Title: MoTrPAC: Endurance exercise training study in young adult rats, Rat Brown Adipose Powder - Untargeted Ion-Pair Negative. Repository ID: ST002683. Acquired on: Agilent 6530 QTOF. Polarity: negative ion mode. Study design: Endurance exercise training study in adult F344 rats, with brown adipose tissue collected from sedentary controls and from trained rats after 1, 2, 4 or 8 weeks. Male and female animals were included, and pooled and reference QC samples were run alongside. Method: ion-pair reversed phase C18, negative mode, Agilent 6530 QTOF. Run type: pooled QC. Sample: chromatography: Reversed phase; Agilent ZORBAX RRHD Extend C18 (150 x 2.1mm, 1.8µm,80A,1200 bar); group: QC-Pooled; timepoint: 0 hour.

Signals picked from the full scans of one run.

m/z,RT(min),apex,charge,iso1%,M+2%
78.954,8.04,3.0e3,-,-,-
234.960,8.04,2.7e3,-,-,-
1076.566,8.04,2.7e3,2,72,-
832.964,8.04,2.5e3,-,-,-
1065.576,8.04,2.4e3,-,-,-
525.952,8.04,2.4e3,-,-,-
468.978,8.04,2.4e3,-,-,-
754.008,8.04,2.3e3,-,-,-
1073.576,8.04,2.2e3,-,-,-
817.000,8.05,8.0e3,-,-,-
459.988,8.05,4.2e3,-,-,-
453.968,8.05,2.8e3,-,-,-
466.001,8.05,2.2e3,-,-,-
59.014,8.10,3.3e3,-,-,-
532.008,8.10,2.9e3,-,-,-
217.003,8.12,6.7e3,-,-,-
463.009,8.12,3.0e3,-,-,-
234.976,8.12,2.5e3,-,-,-
383.984,8.14,2.6e3,-,-,-
299.006,8.15,3.9e3,-,-,-
143.992,8.15,3.7e3,-,-,-
161.914,8.15,3.5e3,-,-,-
219.978,8.17,4.7e3,-,-,-
222.952,8.19,3.1e3,-,-,-
306.053,8.22,2.6e3,-,-,-
349.046,8.27,2.3e3,-,-,-
301.980,8.29,2.6e3,-,-,-
134.048,8.32,3.2e3,-,-,-
356.104,8.32,2.6e3,-,-,-
243.900,8.32,2.4e3,-,-,-
381.009,8.33,3.6e3,1,17,-
434.072,8.35,4.6e3,1,21,-
141.017,8.35,3.7e3,-,-,-
116.929,8.37,2.9e3,-,-,-
225.927,8.38,4.3e3,-,-,-
354.135,8.38,3.8e3,1,14,-
983.994,8.40,3.8e3,-,-,-
130.944,8.43,4.0e3,-,-,-
420.043,8.43,3.1e3,1,31,-
321.049,8.45,3.0e3,-,-,-
358.198,8.45,2.4e3,-,-,-
211.002,8.47,4.2e3,-,-,-
682.128,8.48,9.0e3,1,28,-
680.112,8.48,7.3e3,-,-,-
1027.175,8.48,4.5e3,1,53,-
1029.189,8.48,3.8e3,-,-,-
668.113,8.48,3.2e3,1,47,-
504.045,8.50,8.6e3,-,-,-
791.089,8.50,6.9e3,-,-,-
509.994,8.50,5.3e3,1,28,-
707.135,8.50,5.0e3,-,-,-
461.997,8.50,4.6e3,-,-,-
1081.140,8.50,3.9e3,2,79,-
670.094,8.50,3.7e3,-,-,-
360.074,8.50,2.6e3,-,-,-
794.060,8.52,1.0e4,1,29,11
361.075,8.52,8.8e3,-,-,-
368.038,8.52,7.5e3,-,-,-
1096.102,8.52,5.1e3,1,48,55
1163.103,8.52,4.7e3,-,-,-
1140.109,8.52,4.3e3,1,49,30
61.696,8.52,3.6e3,-,-,-
80.564,8.52,3.0e3,-,-,-
896.617,8.52,3.0e3,2,84,-
61.115,8.52,2.8e3,-,-,-
59.802,8.52,2.7e3,-,-,-
62.280,8.52,2.7e3,-,-,-
1054.199,8.52,2.5e3,-,-,-
1077.182,8.52,2.5e3,-,-,-
749.040,8.52,2.5e3,-,-,-
60.117,8.52,2.4e3,-,-,-
62.226,8.52,2.1e3,-,-,-
1062.666,8.53,8.5e3,1,24,-
78.960,8.53,8.4e3,-,-,-
793.045,8.53,8.0e3,-,-,-
59.959,8.53,6.6e3,-,-,-
1073.156,8.53,5.1e3,2,76,-
1070.150,8.53,4.7e3,2,77,-
443.987,8.53,4.6e3,-,-,-
1059.157,8.53,4.3e3,2,92,-
459.196,8.53,4.1e3,-,-,-
885.624,8.53,4.1e3,2,77,-
731.077,8.53,3.9e3,1,39,-
888.632,8.53,3.6e3,2,54,-
666.111,8.53,3.5e3,-,-,-
63.455,8.53,3.4e3,-,-,-
61.617,8.53,3.4e3,-,-,-
1160.140,8.53,3.1e3,1,42,-
59.881,8.53,3.1e3,-,-,-
96.970,8.53,2.9e3,-,-,-
663.136,8.53,2.9e3,-,-,-
146.083,8.53,2.6e3,-,-,-
61.776,8.53,2.5e3,-,-,-
61.063,8.53,2.4e3,-,-,-
464.973,8.53,2.4e3,-,-,-
60.037,8.53,2.4e3,-,-,-
63.293,8.53,2.3e3,-,-,-
672.126,8.53,2.3e3,-,-,-
61.538,8.53,2.3e3,-,-,-
499.991,8.53,2.2e3,-,-,-
